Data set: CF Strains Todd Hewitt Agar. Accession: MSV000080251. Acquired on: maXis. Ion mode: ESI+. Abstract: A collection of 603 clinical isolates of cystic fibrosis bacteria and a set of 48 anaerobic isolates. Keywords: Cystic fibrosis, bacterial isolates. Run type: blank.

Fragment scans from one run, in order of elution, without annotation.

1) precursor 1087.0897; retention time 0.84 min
119.055(65)
120.083(54)
166.086(156)
167.089(104)
241.121(69)
445.172(70)
543.243(66)
615.261(65)
922.011(999)
923.007(191)
924.017(88)
927.198(67)

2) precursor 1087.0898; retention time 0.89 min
120.084(67)
149.054(70)
166.085(190)
167.087(68)
373.152(50)
408.191(73)
631.191(73)
676.661(69)
721.223(78)
922.009(999)
922.131(64)
923.011(303)
923.123(47)
924.027(67)

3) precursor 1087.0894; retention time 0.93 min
166.085(262)
227.077(54)
372.112(55)
408.187(61)
422.202(62)
922.011(999)
922.144(41)
923.015(232)
923.124(38)
924.006(40)

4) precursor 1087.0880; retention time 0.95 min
166.088(118)
241.118(40)
314.106(54)
365.097(80)
373.171(62)
389.212(49)
416.158(37)
430.180(57)
861.091(58)
922.016(999)
923.009(196)
923.146(49)
924.009(41)
925.012(40)

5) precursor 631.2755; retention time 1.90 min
158.995(143)
166.054(261)
181.034(147)
188.073(145)
199.105(235)
211.108(110)
227.065(123)
249.066(116)
263.107(999)
264.108(148)
265.109(179)
288.157(114)
302.134(116)
310.169(125)
328.735(143)
344.196(127)
351.165(136)
388.200(114)
435.814(116)
485.178(121)
511.185(112)
631.278(454)

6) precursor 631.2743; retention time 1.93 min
116.070(86)
129.100(80)
143.060(82)
166.054(190)
199.109(174)
240.134(78)
244.128(126)
263.107(999)
264.108(141)
265.101(85)
274.132(93)
276.163(86)
308.124(102)
333.122(89)
357.130(85)
371.120(82)
395.140(92)
425.214(92)
442.095(86)
454.138(101)
534.144(80)
631.273(325)

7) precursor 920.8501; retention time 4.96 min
230.164(583)
245.104(504)
249.136(504)
273.122(521)
294.178(504)
336.796(619)
344.183(999)
383.230(557)
410.194(495)
427.323(530)
491.244(566)
517.307(521)
546.277(601)
594.837(831)
618.312(557)
627.332(504)
665.343(637)
823.226(583)
827.847(548)
853.705(504)
884.122(557)
886.121(513)

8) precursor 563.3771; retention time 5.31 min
98.057(124)
116.069(145)
141.103(116)
149.013(116)
184.990(126)
199.129(128)
229.158(152)
280.175(141)
280.764(133)
311.119(150)
315.697(122)
351.011(113)
354.917(113)
407.971(128)
420.317(122)
430.238(137)
443.216(137)
452.881(122)
462.202(141)
473.069(141)
475.185(130)
563.377(999)

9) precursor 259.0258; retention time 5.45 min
82.983(127)
92.937(117)
97.990(102)
100.989(135)
103.054(142)
107.047(246)
108.010(92)
108.936(100)
109.106(96)
112.989(183)
114.987(131)
116.986(137)
118.997(185)
131.001(999)
149.017(316)
165.030(110)
167.024(104)
175.061(133)
184.172(139)
186.089(123)
193.027(104)
240.042(98)

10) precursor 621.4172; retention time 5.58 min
151.012(119)
214.120(119)
301.682(166)
307.190(126)
322.937(126)
326.199(110)
335.026(108)
337.992(145)
371.158(140)
373.114(136)
390.916(124)
392.064(112)
432.662(117)
447.386(138)
459.023(161)
461.535(204)
516.007(117)
523.125(159)
540.004(126)
553.372(115)
576.356(129)
621.420(999)

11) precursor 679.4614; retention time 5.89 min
117.999(74)
151.007(76)
162.099(75)
165.048(81)
169.015(89)
194.139(68)
194.885(78)
225.003(105)
285.975(75)
290.948(78)
416.698(109)
423.466(105)
461.903(75)
463.280(83)
475.411(83)
491.967(74)
498.271(71)
529.002(70)
565.078(117)
568.258(76)
605.968(82)
679.461(999)

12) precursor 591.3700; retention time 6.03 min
120.083(111)
202.891(95)
206.966(91)
208.132(118)
255.149(149)
272.157(120)
286.136(103)
324.062(151)
353.204(103)
353.996(151)
372.035(105)
374.193(107)
387.151(116)
402.911(101)
423.220(116)
429.001(93)
455.927(118)
472.947(99)
487.475(107)
500.180(99)
589.371(93)
591.372(999)
